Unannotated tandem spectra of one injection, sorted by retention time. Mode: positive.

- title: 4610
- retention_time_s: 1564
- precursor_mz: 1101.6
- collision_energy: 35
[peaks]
1053.4, 100
479.6, 79
1057.6, 69
1081.2, 65
733.5, 65
1011.7, 64
813.1, 63
899.2, 60
893.4, 55
1065.0, 54
END

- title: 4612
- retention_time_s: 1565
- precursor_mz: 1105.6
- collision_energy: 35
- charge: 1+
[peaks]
677.1, 100
679.1, 84
629.2, 73
471.2, 61
483.3, 60
972.1, 57
678.2, 54
665.1, 52
973.0, 41
647.1, 40
END

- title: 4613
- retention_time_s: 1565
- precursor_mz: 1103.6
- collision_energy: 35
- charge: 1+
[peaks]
855.4, 100
817.1, 84
972.2, 81
1059.1, 74
553.6, 47
753.4, 45
352.0, 42
795.8, 40
941.5, 37
624.5, 36
END

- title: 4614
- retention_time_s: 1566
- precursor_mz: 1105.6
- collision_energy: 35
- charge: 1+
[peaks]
1062.4, 100
491.2, 70
1008.8, 54
970.2, 53
995.7, 52
927.8, 51
1074.5, 45
1060.3, 44
1056.4, 38
999.9, 37
END

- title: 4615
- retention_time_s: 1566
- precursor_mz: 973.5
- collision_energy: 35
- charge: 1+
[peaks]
929.5, 100
954.4, 71
766.9, 61
671.2, 48
955.4, 40
663.5, 38
811.4, 36
443.7, 33
483.7, 31
761.0, 30
END

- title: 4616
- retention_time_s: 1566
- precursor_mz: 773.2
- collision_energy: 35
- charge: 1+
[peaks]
273.1, 100
449.1, 27
325.1, 23
271.1, 12
729.3, 3
END

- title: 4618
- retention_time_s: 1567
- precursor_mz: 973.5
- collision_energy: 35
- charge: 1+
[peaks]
679.1, 100
483.2, 68
533.2, 40
513.2, 37
659.5, 35
678.1, 32
841.0, 23
629.1, 23
810.9, 21
677.1, 19
END

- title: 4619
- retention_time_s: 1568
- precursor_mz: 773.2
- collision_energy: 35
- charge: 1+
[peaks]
273.1, 100
449.2, 31
325.2, 24
271.1, 11
729.4, 3
END

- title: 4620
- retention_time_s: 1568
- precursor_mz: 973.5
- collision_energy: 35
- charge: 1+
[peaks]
942.2, 100
811.2, 94
955.6, 71
885.2, 69
813.5, 58
834.3, 57
589.4, 55
577.5, 53
944.3, 51
812.5, 39
END

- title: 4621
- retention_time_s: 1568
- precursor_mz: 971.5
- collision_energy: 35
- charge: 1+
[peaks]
953.3, 100
889.2, 85
851.3, 41
723.2, 34
939.2, 33
925.3, 32
733.3, 29
808.6, 28
876.1, 28
781.4, 25
END

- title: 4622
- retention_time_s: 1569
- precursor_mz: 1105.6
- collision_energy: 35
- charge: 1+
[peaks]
1072.8, 100
1077.5, 44
1059.6, 40
901.0, 28
994.6, 24
411.7, 21
731.3, 19
1013.6, 19
892.4, 17
819.9, 17
END

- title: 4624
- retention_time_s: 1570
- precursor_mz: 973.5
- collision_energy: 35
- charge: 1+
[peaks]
679.1, 100
483.2, 57
678.1, 38
533.1, 38
659.4, 32
841.0, 30
629.1, 29
513.4, 28
463.3, 23
482.6, 22
END

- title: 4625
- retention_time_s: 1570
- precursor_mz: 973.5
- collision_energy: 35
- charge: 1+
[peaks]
633.4, 100
956.8, 81
957.6, 65
687.3, 63
928.3, 42
625.1, 42
726.5, 39
727.5, 39
831.3, 30
903.9, 30
END

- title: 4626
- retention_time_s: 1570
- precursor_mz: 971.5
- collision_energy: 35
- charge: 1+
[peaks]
559.3, 100
928.4, 91
523.3, 90
809.2, 78
571.7, 77
951.7, 76
706.9, 68
703.7, 66
493.7, 66
598.6, 64
END

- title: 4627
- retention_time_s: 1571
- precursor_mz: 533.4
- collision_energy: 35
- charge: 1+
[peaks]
513.2, 100
483.1, 69
463.3, 26
445.3, 19
465.3, 11
493.2, 10
433.4, 8
501.2, 7
443.3, 5
515.3, 5
END

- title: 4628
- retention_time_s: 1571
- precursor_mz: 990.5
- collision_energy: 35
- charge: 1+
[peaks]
712.5, 100
711.5, 84
710.5, 5
END

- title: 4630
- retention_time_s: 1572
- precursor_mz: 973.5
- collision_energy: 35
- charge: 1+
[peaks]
679.3, 100
483.3, 61
533.2, 41
841.1, 37
678.7, 36
513.3, 35
659.3, 35
629.1, 33
678.0, 32
482.7, 28
END

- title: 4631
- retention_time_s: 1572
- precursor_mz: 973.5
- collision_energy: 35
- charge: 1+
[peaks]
957.6, 100
955.6, 76
942.4, 61
633.2, 53
770.1, 50
956.5, 49
726.6, 47
820.7, 46
896.7, 44
928.5, 44
END

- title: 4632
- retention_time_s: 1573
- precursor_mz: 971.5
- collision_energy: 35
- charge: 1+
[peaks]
770.5, 100
939.3, 96
950.7, 74
952.9, 71
925.9, 63
892.5, 60
954.4, 48
723.0, 45
765.4, 44
709.2, 40
END

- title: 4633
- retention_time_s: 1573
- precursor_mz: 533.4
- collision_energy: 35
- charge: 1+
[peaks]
513.3, 100
483.2, 80
463.2, 29
501.2, 28
445.4, 19
500.4, 14
443.3, 9
433.2, 9
493.2, 8
465.4, 6
END

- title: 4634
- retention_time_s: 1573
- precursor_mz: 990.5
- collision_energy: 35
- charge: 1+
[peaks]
712.4, 100
711.5, 81
713.5, 3
END

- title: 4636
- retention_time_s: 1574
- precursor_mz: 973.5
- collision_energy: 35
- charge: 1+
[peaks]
679.2, 100
483.2, 67
678.5, 51
533.1, 38
513.3, 37
659.4, 34
629.0, 32
463.4, 28
482.6, 26
532.4, 24
END

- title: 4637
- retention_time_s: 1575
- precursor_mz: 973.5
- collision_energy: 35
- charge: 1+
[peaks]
959.3, 100
505.3, 68
633.3, 50
957.6, 40
956.3, 37
726.3, 34
908.6, 32
924.3, 31
680.6, 31
670.5, 29
END

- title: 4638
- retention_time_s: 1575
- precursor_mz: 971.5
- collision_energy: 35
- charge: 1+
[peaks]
953.3, 100
929.4, 53
791.1, 47
927.4, 39
939.3, 37
763.4, 33
812.0, 30
445.5, 24
579.2, 23
523.2, 23
END

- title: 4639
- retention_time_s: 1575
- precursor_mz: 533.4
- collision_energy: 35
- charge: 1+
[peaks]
501.2, 100
513.2, 53
483.2, 43
463.3, 14
445.3, 11
515.3, 9
512.5, 5
489.4, 5
443.3, 4
465.3, 4
END

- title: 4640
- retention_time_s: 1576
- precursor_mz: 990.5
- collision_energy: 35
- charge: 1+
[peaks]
711.4, 100
712.5, 60
971.8, 4
END

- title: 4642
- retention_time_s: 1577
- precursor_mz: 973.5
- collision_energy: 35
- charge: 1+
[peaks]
679.3, 100
678.4, 86
483.3, 82
533.2, 73
677.3, 65
629.0, 63
659.5, 55
513.3, 54
841.1, 48
463.3, 42
END

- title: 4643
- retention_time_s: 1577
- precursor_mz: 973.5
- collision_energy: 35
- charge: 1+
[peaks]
956.6, 100
930.3, 97
954.4, 54
942.3, 52
765.5, 51
543.7, 45
381.1, 43
697.3, 42
810.8, 37
579.3, 36
END

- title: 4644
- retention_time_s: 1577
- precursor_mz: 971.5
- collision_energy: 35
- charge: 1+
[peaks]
951.2, 100
953.4, 90
827.8, 80
927.5, 74
939.3, 67
758.6, 49
629.3, 49
779.1, 48
703.8, 46
795.4, 44
END

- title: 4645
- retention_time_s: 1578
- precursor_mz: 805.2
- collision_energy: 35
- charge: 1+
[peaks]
273.1, 100
357.1, 26
449.1, 24
271.1, 8
264.1, 6
274.2, 3
END

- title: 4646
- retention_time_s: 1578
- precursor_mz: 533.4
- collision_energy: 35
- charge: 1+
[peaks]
501.2, 100
513.4, 5
483.2, 4
END

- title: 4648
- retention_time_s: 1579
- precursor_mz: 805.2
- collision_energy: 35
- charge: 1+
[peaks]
273.2, 100
357.1, 30
449.1, 27
271.1, 21
274.2, 12
355.1, 9
447.2, 6
264.1, 5
450.2, 5
358.2, 4
END

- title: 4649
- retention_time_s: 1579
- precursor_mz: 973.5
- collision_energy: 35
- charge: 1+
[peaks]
929.3, 100
954.8, 72
941.1, 63
910.1, 62
882.5, 61
953.6, 58
930.2, 54
891.8, 37
741.9, 36
637.3, 35
END

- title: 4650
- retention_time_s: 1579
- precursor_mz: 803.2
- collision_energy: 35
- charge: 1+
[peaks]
273.1, 100
271.2, 70
355.1, 30
449.1, 29
357.2, 18
447.2, 18
262.1, 7
264.2, 5
337.2, 3
END

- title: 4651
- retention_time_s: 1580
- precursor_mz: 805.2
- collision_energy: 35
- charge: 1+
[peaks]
273.1, 100
274.1, 60
357.2, 30
450.2, 24
449.1, 21
358.2, 16
265.1, 7
264.1, 6
271.2, 5
275.1, 4
END

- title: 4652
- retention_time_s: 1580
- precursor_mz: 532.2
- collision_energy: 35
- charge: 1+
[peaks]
500.2, 100
END

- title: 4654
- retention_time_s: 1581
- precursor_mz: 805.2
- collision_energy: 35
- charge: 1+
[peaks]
273.1, 100
357.2, 29
449.2, 22
271.2, 19
274.1, 14
355.1, 8
264.2, 7
447.1, 5
450.2, 4
358.2, 4
END

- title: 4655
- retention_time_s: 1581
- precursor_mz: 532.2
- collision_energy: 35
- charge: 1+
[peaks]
500.3, 100
499.6, 11
END

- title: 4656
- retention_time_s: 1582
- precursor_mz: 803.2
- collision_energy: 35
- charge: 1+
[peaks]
273.1, 100
271.1, 60
355.1, 28
449.2, 24
357.2, 21
447.2, 17
262.0, 8
264.3, 3
END

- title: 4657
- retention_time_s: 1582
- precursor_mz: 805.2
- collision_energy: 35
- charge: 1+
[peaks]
273.2, 100
274.1, 58
357.1, 28
449.2, 23
358.2, 22
450.2, 18
264.0, 6
265.1, 5
272.2, 3
271.1, 3
END

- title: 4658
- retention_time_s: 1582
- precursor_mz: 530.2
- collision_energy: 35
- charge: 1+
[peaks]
498.3, 100
485.4, 5
486.4, 4
END

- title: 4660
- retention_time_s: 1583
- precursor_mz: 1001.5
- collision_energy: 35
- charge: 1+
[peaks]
981.1, 100
838.2, 88
821.0, 67
819.0, 64
533.1, 61
982.2, 60
837.4, 58
839.2, 52
513.3, 50
483.2, 48
END

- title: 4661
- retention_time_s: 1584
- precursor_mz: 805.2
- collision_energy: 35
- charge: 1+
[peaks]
273.2, 100
357.2, 29
449.2, 25
271.2, 7
264.0, 7
274.2, 5
272.3, 4
355.2, 4
339.1, 4
END

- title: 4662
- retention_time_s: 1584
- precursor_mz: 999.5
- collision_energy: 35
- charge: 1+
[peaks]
718.4, 100
507.3, 77
981.1, 72
720.6, 64
853.8, 38
926.8, 30
955.0, 27
719.5, 26
947.2, 26
939.4, 24
END

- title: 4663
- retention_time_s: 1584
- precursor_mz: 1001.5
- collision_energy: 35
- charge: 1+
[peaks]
970.2, 100
882.3, 87
595.2, 79
677.3, 79
958.4, 75
593.3, 67
808.3, 62
524.3, 57
895.4, 56
984.5, 56
END

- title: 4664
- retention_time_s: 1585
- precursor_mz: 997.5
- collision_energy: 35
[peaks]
718.5, 100
717.5, 40
719.5, 31
979.4, 8
835.7, 8
965.3, 7
817.4, 6
978.6, 6
821.7, 4
523.4, 4
END

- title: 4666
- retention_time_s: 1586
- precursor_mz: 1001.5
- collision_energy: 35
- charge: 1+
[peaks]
839.0, 100
837.9, 86
980.8, 85
819.0, 71
507.3, 59
979.5, 53
468.9, 49
983.3, 47
513.3, 45
531.2, 45
END

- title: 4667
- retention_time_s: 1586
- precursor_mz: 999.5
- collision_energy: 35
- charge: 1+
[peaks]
507.2, 100
853.6, 61
955.5, 46
515.5, 43
719.5, 39
445.4, 39
946.6, 31
981.5, 27
967.5, 22
489.3, 19
END

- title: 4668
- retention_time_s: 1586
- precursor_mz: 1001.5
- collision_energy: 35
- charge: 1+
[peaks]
984.3, 100
960.6, 49
660.6, 37
826.2, 35
663.6, 32
629.5, 31
970.3, 31
508.1, 30
791.7, 30
446.4, 26
END

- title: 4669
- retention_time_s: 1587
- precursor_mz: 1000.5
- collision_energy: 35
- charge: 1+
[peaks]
507.2, 100
853.7, 74
489.4, 71
331.3, 57
415.3, 53
956.5, 49
854.6, 45
523.4, 43
445.3, 39
490.4, 33
END

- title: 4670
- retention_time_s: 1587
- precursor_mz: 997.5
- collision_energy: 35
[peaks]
719.5, 100
717.5, 96
835.5, 75
718.6, 70
953.5, 48
851.5, 47
979.6, 39
507.4, 33
977.5, 28
877.3, 20
END

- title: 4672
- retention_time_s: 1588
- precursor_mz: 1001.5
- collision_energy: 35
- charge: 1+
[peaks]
981.4, 100
507.3, 80
836.6, 68
839.4, 66
837.7, 65
982.3, 59
983.5, 58
980.3, 51
820.3, 50
819.2, 47
END

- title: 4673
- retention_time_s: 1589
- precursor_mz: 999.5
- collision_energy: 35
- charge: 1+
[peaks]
853.6, 100
507.2, 94
445.2, 63
427.4, 35
509.3, 34
981.4, 34
963.1, 34
978.1, 34
489.1, 27
515.5, 27
END

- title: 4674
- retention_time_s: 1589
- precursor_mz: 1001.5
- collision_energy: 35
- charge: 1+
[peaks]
970.2, 100
984.0, 94
981.2, 83
913.9, 82
832.9, 79
921.2, 78
958.3, 71
821.0, 59
912.3, 53
579.4, 46
END

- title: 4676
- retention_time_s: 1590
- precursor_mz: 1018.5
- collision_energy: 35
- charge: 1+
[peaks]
712.5, 100
711.3, 89
713.7, 44
1000.4, 21
974.3, 20
731.5, 16
956.6, 16
959.5, 16
998.6, 9
873.3, 9
END

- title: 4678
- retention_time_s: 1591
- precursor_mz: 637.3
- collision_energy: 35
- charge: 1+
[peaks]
516.3, 100
514.2, 75
515.3, 26
517.2, 24
605.3, 21
603.3, 17
492.4, 12
604.4, 11
484.3, 8
606.3, 8
END

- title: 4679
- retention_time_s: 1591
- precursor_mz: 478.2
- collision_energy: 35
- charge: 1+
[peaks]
339.0, 100
460.9, 61
442.8, 59
357.0, 40
235.2, 32
442.1, 16
253.1, 8
460.2, 8
217.2, 3
END

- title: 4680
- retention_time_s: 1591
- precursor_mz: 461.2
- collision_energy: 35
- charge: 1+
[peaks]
443.0, 100
339.1, 36
417.3, 27
357.0, 15
235.1, 11
237.3, 7
441.4, 7
442.0, 5
338.4, 5
425.2, 4
END

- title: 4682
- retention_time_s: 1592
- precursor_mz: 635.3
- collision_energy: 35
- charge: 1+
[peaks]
514.2, 100
603.3, 17
482.3, 9
512.4, 6
492.4, 5
591.6, 5
602.7, 3
371.3, 3
END

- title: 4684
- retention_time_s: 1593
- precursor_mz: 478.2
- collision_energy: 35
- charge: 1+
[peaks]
339.1, 100
460.9, 94
442.8, 83
357.1, 50
235.1, 34
340.1, 11
441.9, 10
253.1, 7
444.0, 6
321.0, 4
END

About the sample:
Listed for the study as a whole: Medicago truncatula, blank sample
MS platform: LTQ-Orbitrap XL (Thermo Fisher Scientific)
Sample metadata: tissue: shoot; cultivar: Jemalong A17; treatment: 18O-labeled; organism: Medicago truncatula
Title: Medicago truncatula shoot metabolite analysis using stable isotopes
Accession: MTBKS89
